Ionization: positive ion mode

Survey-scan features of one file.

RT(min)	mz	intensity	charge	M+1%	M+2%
6.38	873.172	6.2e1	-	-	-
6.38	156.968	1.9e1	-	-	-
6.38	442.264	1.9e1	-	-	-
6.38	171.993	1.5e1	-	-	-
6.38	281.227	1.5e1	-	-	-
6.38	778.235	3.0e1	-	-	-
6.38	760.223	1.3e1	-	-	-
6.40	556.157	3.3e1	-	-	-
6.42	112.958	1.8e1	-	-	-
6.44	797.261	5.6e1	-	-	-
6.44	874.176	3.4e1	-	-	-
6.44	832.129	1.3e1	-	-	-
6.44	177.057	2.6e1	-	-	-
6.44	729.196	2.6e1	-	-	-
6.44	145.932	2.0e1	-	-	-
6.45	559.152	2.1e1	-	-	-
6.48	141.959	5.3e1	-	-	-
6.49	186.955	5.1e1	-	-	-
6.50	110.018	2.8e1	-	-	-
6.51	159.966	2.1e1	-	-	-
6.51	143.962	1.5e1	-	-	-
6.53	115.966	2.2e1	-	-	-
6.54	182.984	1.5e1	-	-	-
6.55	171.992	2.2e1	-	-	-
6.56	111.984	2.9e1	-	-	-
6.56	169.975	2.2e1	-	-	-
6.56	159.959	1.3e1	-	-	-
6.60	156.965	1.6e1	-	-	-
6.60	567.314	1.5e1	-	-	-
6.60	800.284	1.2e1	-	-	-
6.61	128.954	6.7e1	-	-	-
6.61	111.517	1.3e1	-	-	-
6.61	158.001	1.2e1	-	-	-
6.62	141.960	5.5e1	-	-	-
6.64	186.955	5.9e1	-	-	-
6.67	115.964	2.4e1	-	-	-
6.67	549.306	1.5e1	-	-	-
6.69	110.015	2.5e1	-	-	-
6.69	149.953	1.2e1	-	-	-
6.71	169.979	2.2e1	-	-	-
6.72	186.960	6.0e1	-	-	-
6.75	112.016	4.4e1	-	-	-
6.77	186.955	6.3e1	-	-	-
6.77	171.995	2.3e1	-	-	-
6.77	112.955	1.9e1	-	-	-
6.79	115.966	1.7e1	-	-	-
6.80	117.938	1.4e1	-	-	-
6.81	111.984	2.9e1	-	-	-
6.82	100.508	2.3e1	-	-	-
6.83	145.933	1.5e1	-	-	-
6.84	111.988	3.0e1	-	-	-
6.86	141.959	5.7e1	-	-	-
6.86	115.963	2.7e1	-	-	-
6.86	140.996	1.2e1	-	-	-
6.87	171.989	1.4e1	-	-	-
6.88	186.957	5.7e1	-	-	-
6.90	156.969	2.0e1	-	-	-
6.90	184.978	1.2e1	-	-	-
6.91	158.002	1.5e1	-	-	-
6.95	599.305	3.8e1	1	35	-
6.96	111.985	3.5e1	-	-	-
6.96	112.958	2.1e1	-	-	-
6.98	140.996	1.2e1	-	-	-
7.00	111.518	1.3e1	-	-	-
7.01	110.018	2.8e1	-	-	-
7.01	159.965	1.9e1	-	-	-
7.04	112.015	4.3e1	-	-	-
7.04	139.989	2.2e1	-	-	-
7.04	156.964	1.4e1	-	-	-
7.04	115.966	3.0e1	-	-	-
7.05	159.961	2.0e1	-	-	-
7.07	110.019	2.9e1	-	-	-
7.10	128.952	7.5e1	-	-	-
7.12	383.154	3.8e1	-	-	-
7.12	710.380	3.5e1	-	-	-
7.14	266.061	4.9e1	-	-	-
7.14	257.193	2.1e1	-	-	-
7.15	385.148	2.5e1	-	-	-
7.15	159.966	1.7e1	-	-	-
7.18	149.131	2.5e1	-	-	-
7.19	111.986	2.7e1	-	-	-
7.19	154.990	2.3e1	-	-	-
7.19	115.966	2.2e1	-	-	-
7.19	360.272	2.2e1	-	-	-
7.19	117.936	1.7e1	-	-	-
7.19	213.151	1.2e1	-	-	-
7.20	352.222	3.9e1	-	-	-
7.20	266.062	3.6e1	-	-	-
7.20	114.971	1.7e1	-	-	-
7.20	276.209	4.8e1	-	-	-
7.20	159.112	1.3e1	-	-	-
7.21	294.219	2.5e1	-	-	-
7.23	241.886	1.9e1	-	-	-
7.24	527.156	6.1e1	-	-	-
7.26	111.523	1.4e1	-	-	-
7.26	528.153	1.5e1	-	-	-
7.27	186.956	5.7e1	-	-	-
7.32	128.950	7.1e1	-	-	-
7.33	111.521	1.4e1	-	-	-
7.34	141.960	6.1e1	1	17	-
7.34	112.017	4.2e1	-	-	-
7.36	145.930	1.8e1	-	-	-
7.36	140.995	1.5e1	-	-	-
7.37	110.018	2.9e1	-	-	-
7.37	100.508	2.1e1	-	-	-
7.39	111.981	3.1e1	-	-	-
7.39	182.989	1.8e1	-	-	-
7.40	169.977	2.2e1	-	-	-
7.40	258.888	1.9e1	-	-	-
7.41	139.987	2.1e1	-	-	-
7.42	117.955	1.2e1	-	-	-
7.43	241.883	1.8e1	-	-	-
7.44	186.959	5.8e1	-	-	-
7.44	171.993	2.1e1	-	-	-
7.45	149.956	1.2e1	-	-	-
7.49	115.964	2.4e1	-	-	-
7.53	112.017	3.8e1	-	-	-
7.53	278.222	2.3e1	-	-	-
7.53	211.134	1.4e1	-	-	-
7.53	385.168	6.0e1	-	-	-
7.54	267.067	2.4e1	-	-	-
7.55	366.148	5.9e1	-	-	-
7.55	158.002	1.4e1	-	-	-
7.56	258.883	1.4e1	-	-	-
7.57	186.959	5.2e1	-	-	-
7.58	323.085	3.3e1	-	-	-
7.58	159.967	2.0e1	-	-	-
7.59	307.089	6.9e1	-	-	-
7.59	165.127	4.5e1	1	19	-
7.59	177.128	2.2e1	-	-	-
7.59	251.113	2.2e1	-	-	-
7.59	143.958	1.9e1	-	-	-
7.60	112.958	1.7e1	-	-	-
7.61	149.133	4.3e1	-	-	-
7.61	110.020	2.5e1	-	-	-
7.62	717.404	1.8e1	-	-	-
7.63	386.174	1.5e1	-	-	-
7.63	114.974	1.3e1	-	-	-
7.64	180.150	4.7e1	-	-	-
7.64	137.135	2.5e1	-	-	-
7.64	270.090	2.4e1	-	-	-
7.64	389.164	1.9e1	-	-	-
7.64	169.983	1.8e1	-	-	-
7.64	143.962	1.4e1	-	-	-
7.64	714.399	6.4e1	-	-	-
7.64	149.133	4.3e1	-	-	-
7.64	162.138	3.6e1	-	-	-
7.64	133.101	3.3e1	-	-	-
7.64	159.116	2.1e1	-	-	-
7.64	480.228	2.0e1	-	-	-
7.64	198.153	1.9e1	-	-	-
7.64	603.318	1.8e1	-	-	-
7.64	309.106	1.4e1	-	-	-
7.65	715.412	4.1e1	-	-	-
7.66	387.169	4.3e1	-	-	-
7.66	273.083	2.1e1	-	-	-
7.66	121.105	1.7e1	-	-	-
7.67	105.070	1.4e1	-	-	-
7.70	110.015	2.5e1	-	-	-
7.70	239.068	1.8e1	-	-	-
7.71	237.146	4.9e1	-	-	-
7.71	171.991	1.4e1	-	-	-
7.72	180.145	4.9e1	-	-	-
7.73	271.085	5.9e1	-	-	-
7.73	112.961	2.4e1	-	-	-
7.74	268.078	3.3e1	-	-	-
7.75	273.078	2.4e1	-	-	-
7.75	100.505	1.6e1	-	-	-
7.75	156.969	1.5e1	-	-	-
7.76	162.134	2.6e1	-	-	-
7.78	143.961	1.8e1	-	-	-
7.80	111.984	3.3e1	-	-	-
7.81	141.961	6.2e1	-	-	-
7.81	100.509	2.5e1	-	-	-
7.81	171.996	1.8e1	-	-	-
7.81	111.518	1.8e1	-	-	-
7.83	154.989	2.3e1	-	-	-
7.84	186.958	6.1e1	-	-	-
7.84	145.930	2.3e1	-	-	-
7.84	139.985	1.8e1	-	-	-
7.85	114.971	2.1e1	-	-	-
7.86	169.979	2.2e1	-	-	-
7.86	182.979	2.0e1	-	-	-
7.86	684.257	1.5e1	-	-	-
7.86	682.276	1.3e1	-	-	-
7.86	171.987	1.6e1	-	-	-
7.86	258.887	1.4e1	-	-	-
7.86	145.953	1.2e1	-	-	-
7.88	607.306	4.2e1	1	41	-
7.88	241.890	2.6e1	-	-	-
7.89	567.315	7.2e1	-	-	-
7.89	159.966	1.9e1	-	-	-
7.90	301.252	4.3e1	-	-	-
7.91	638.239	6.0e1	-	-	-
7.92	184.986	1.7e1	-	-	-
7.92	602.350	2.3e1	-	-	-
7.93	551.320	1.4e1	-	-	-
7.94	257.226	3.1e1	-	-	-
7.97	531.296	2.7e1	-	-	-
7.98	607.313	5.6e1	-	-	-
7.98	110.018	3.3e1	-	-	-
7.98	115.966	2.6e1	-	-	-
7.99	567.317	7.0e1	-	-	-
7.99	141.960	6.0e1	-	-	-
7.99	301.257	5.5e1	-	-	-
8.00	186.959	5.9e1	-	-	-
8.01	639.240	3.8e1	-	-	-
8.01	171.998	2.3e1	-	-	-
8.02	283.245	2.6e1	-	-	-
8.02	550.307	5.4e1	-	-	-
8.02	547.286	1.9e1	-	-	-
8.02	139.988	1.9e1	-	-	-
8.02	111.517	1.3e1	-	-	-
8.03	186.955	5.9e1	-	-	-
8.04	149.955	1.2e1	-	-	-
8.07	112.965	1.9e1	-	-	-
8.08	149.027	1.4e1	-	-	-
8.09	182.975	1.6e1	-	-	-
8.12	301.247	1.5e1	-	-	-
8.13	100.512	2.1e1	-	-	-
8.14	115.964	2.4e1	-	-	-
8.14	111.521	1.6e1	-	-	-
8.14	158.001	1.6e1	-	-	-
8.15	154.992	2.1e1	-	-	-
8.15	114.971	1.8e1	-	-	-
8.16	115.968	2.7e1	-	-	-
8.18	141.958	5.3e1	-	-	-
8.18	159.963	2.1e1	-	-	-
8.19	111.518	1.2e1	-	-	-
8.20	140.998	1.2e1	-	-	-
8.24	241.887	2.6e1	-	-	-
8.25	141.963	6.6e1	-	-	-
8.26	154.986	2.3e1	-	-	-
8.26	113.018	1.2e1	-	-	-
8.27	186.959	6.5e1	-	-	-
8.28	171.993	2.1e1	-	-	-
8.28	149.954	1.5e1	-	-	-
8.29	169.981	2.4e1	-	-	-
8.31	112.956	2.0e1	-	-	-
8.31	182.975	1.7e1	-	-	-
8.34	140.999	1.4e1	-	-	-
8.35	258.891	2.0e1	-	-	-
8.39	111.983	3.0e1	-	-	-
8.41	141.960	6.6e1	-	-	-
8.42	154.991	2.6e1	-	-	-
8.42	143.960	1.9e1	-	-	-
8.45	112.960	2.7e1	-	-	-
8.47	111.519	1.8e1	-	-	-
8.47	158.003	1.5e1	-	-	-
8.48	115.966	2.5e1	-	-	-
8.48	139.985	2.4e1	-	-	-
8.50	143.959	1.9e1	-	-	-
8.52	265.103	2.1e1	-	-	-
8.54	171.997	1.7e1	-	-	-
8.56	186.957	7.3e1	-	-	-
8.57	117.935	1.2e1	-	-	-
8.57	169.980	2.4e1	-	-	-
8.58	265.106	2.9e1	-	-	-
8.58	171.989	2.1e1	-	-	-
8.61	186.960	6.3e1	-	-	-
8.61	303.880	1.4e1	-	-	-
8.63	139.988	3.3e1	-	-	-
8.63	114.972	1.4e1	-	-	-
8.66	158.007	1.3e1	-	-	-
8.67	115.968	2.5e1	-	-	-
8.67	113.012	1.2e1	-	-	-
8.68	111.984	2.7e1	-	-	-
8.68	156.961	1.2e1	-	-	-
8.73	186.957	6.9e1	-	-	-
8.73	171.995	2.1e1	-	-	-
8.74	115.965	3.0e1	-	-	-
8.74	111.980	2.2e1	-	-	-
8.74	149.959	1.2e1	-	-	-
8.74	113.963	7.1e1	-	-	-
8.74	111.983	3.5e1	-	-	-
8.74	158.000	1.4e1	-	-	-
8.74	145.928	1.4e1	-	-	-
8.77	258.889	2.1e1	-	-	-
8.78	241.884	2.7e1	-	-	-
8.78	154.994	2.1e1	-	-	-
8.79	184.985	1.9e1	-	-	-
8.79	139.985	2.8e1	-	-	-
8.82	159.966	1.9e1	-	-	-
8.82	303.886	1.2e1	-	-	-
8.84	112.017	5.8e1	-	-	-
8.87	100.509	3.4e1	-	-	-
8.88	114.966	1.8e1	-	-	-
8.89	184.982	1.7e1	-	-	-
8.90	112.959	1.8e1	-	-	-
8.91	186.961	5.3e1	-	-	-
8.92	117.963	1.2e1	-	-	-
8.93	182.978	2.7e1	-	-	-
8.95	156.966	1.5e1	-	-	-
8.96	117.958	3.0e1	-	-	-
8.98	111.519	2.3e1	-	-	-
9.01	140.996	1.3e1	-	-	-
9.03	115.970	2.5e1	-	-	-
9.06	258.888	1.5e1	-	-	-
9.07	404.212	4.4e1	-	-	-
9.07	112.959	2.6e1	-	-	-
9.07	186.959	6.9e1	-	-	-
9.07	143.960	2.8e1	-	-	-
9.07	115.964	2.2e1	-	-	-
9.08	114.972	1.4e1	-	-	-
9.10	466.222	3.6e1	-	-	-
9.10	121.067	3.0e1	-	-	-
9.10	159.960	1.6e1	-	-	-
9.11	790.390	1.5e1	-	-	-
9.12	128.954	6.4e1	1	9	-
9.12	184.988	2.4e1	-	-	-
9.12	171.997	1.8e1	-	-	-
9.12	112.520	1.5e1	-	-	-
9.13	433.246	3.5e1	-	-	-
9.14	121.065	3.8e1	-	-	-
9.14	241.889	3.1e1	-	-	-
9.14	795.330	2.0e1	-	-	-
9.15	486.104	2.7e1	-	-	-
9.16	139.988	3.5e1	-	-	-
9.17	105.071	6.0e1	-	-	-
9.17	404.210	3.3e1	-	-	-
9.17	288.289	1.3e1	-	-	-
9.18	267.126	3.2e1	-	-	-
9.18	169.979	2.6e1	-	-	-
9.19	112.518	1.2e1	-	-	-
9.20	143.956	2.0e1	-	-	-
9.20	281.101	1.8e1	-	-	-
9.21	111.519	1.8e1	-	-	-
9.21	114.967	1.6e1	-	-	-
9.23	425.132	2.0e1	-	-	-
9.25	111.984	2.8e1	-	-	-
9.26	186.960	6.6e1	-	-	-
9.27	117.956	1.6e1	-	-	-
9.30	139.991	3.1e1	-	-	-
9.30	159.965	2.0e1	-	-	-
9.32	241.884	2.8e1	-	-	-
9.32	113.016	1.3e1	-	-	-
9.34	111.520	2.2e1	-	-	-
9.34	142.970	1.3e1	-	-	-
9.35	258.890	1.9e1	-	-	-
9.38	141.002	1.2e1	-	-	-
9.39	143.958	2.4e1	-	-	-
9.39	115.965	3.0e1	-	-	-
9.40	117.961	1.2e1	-	-	-
9.41	159.971	1.3e1	-	-	-
9.44	143.961	2.5e1	-	-	-
9.44	169.979	2.4e1	-	-	-
9.46	140.997	1.7e1	-	-	-
9.47	112.959	1.8e1	-	-	-
9.50	115.965	2.3e1	-	-	-
9.51	113.015	1.7e1	-	-	-
9.52	143.956	1.6e1	-	-	-
9.53	184.983	2.7e1	-	-	-
9.57	111.983	3.5e1	-	-	-
9.61	159.961	1.6e1	-	-	-
9.61	169.979	1.7e1	-	-	-
9.62	130.964	5.6e1	-	-	-
9.62	112.519	1.5e1	-	-	-
9.63	154.989	2.9e1	-	-	-
9.63	126.962	1.2e1	-	-	-
9.66	143.960	2.1e1	-	-	-
9.66	140.996	1.6e1	-	-	-
9.66	117.955	1.2e1	-	-	-
9.66	149.952	1.2e1	-	-	-
9.67	110.018	4.1e1	-	-	-
9.67	171.993	1.9e1	-	-	-
9.69	182.986	1.9e1	-	-	-
9.72	114.971	1.4e1	-	-	-
9.72	111.982	2.2e1	-	-	-
9.74	157.999	1.2e1	-	-	-
9.75	113.013	1.4e1	-	-	-
9.78	156.981	2.0e1	-	-	-
9.78	139.991	3.3e1	-	-	-
9.79	186.959	7.2e1	-	-	-
9.79	139.986	3.6e1	-	-	-
9.82	111.985	2.5e1	-	-	-
9.84	183.078	4.1e1	-	-	-
9.84	153.989	1.3e1	-	-	-
9.87	130.968	6.4e1	-	-	-
9.88	114.972	1.2e1	-	-	-
9.89	112.959	1.8e1	-	-	-
9.93	111.520	2.5e1	-	-	-
9.94	113.014	1.3e1	-	-	-
9.94	241.887	2.8e1	-	-	-
9.94	303.877	1.5e1	-	-	-
9.97	139.988	4.2e1	-	-	-
9.97	115.966	3.1e1	-	-	-
9.98	140.995	2.0e1	-	-	-
10.00	415.215	4.4e1	-	-	-
10.02	111.517	2.2e1	-	-	-
10.03	258.885	2.2e1	-	-	-
10.03	171.993	1.7e1	-	-	-
10.03	303.877	1.3e1	-	-	-
10.04	139.991	3.6e1	-	-	-
10.05	437.206	2.0e1	-	-	-
10.05	112.517	1.5e1	-	-	-
10.05	113.014	1.4e1	-	-	-
10.06	446.255	3.6e1	-	-	-
10.10	100.509	3.7e1	-	-	-
10.11	415.209	4.2e1	-	-	-
10.12	156.978	2.0e1	-	-	-
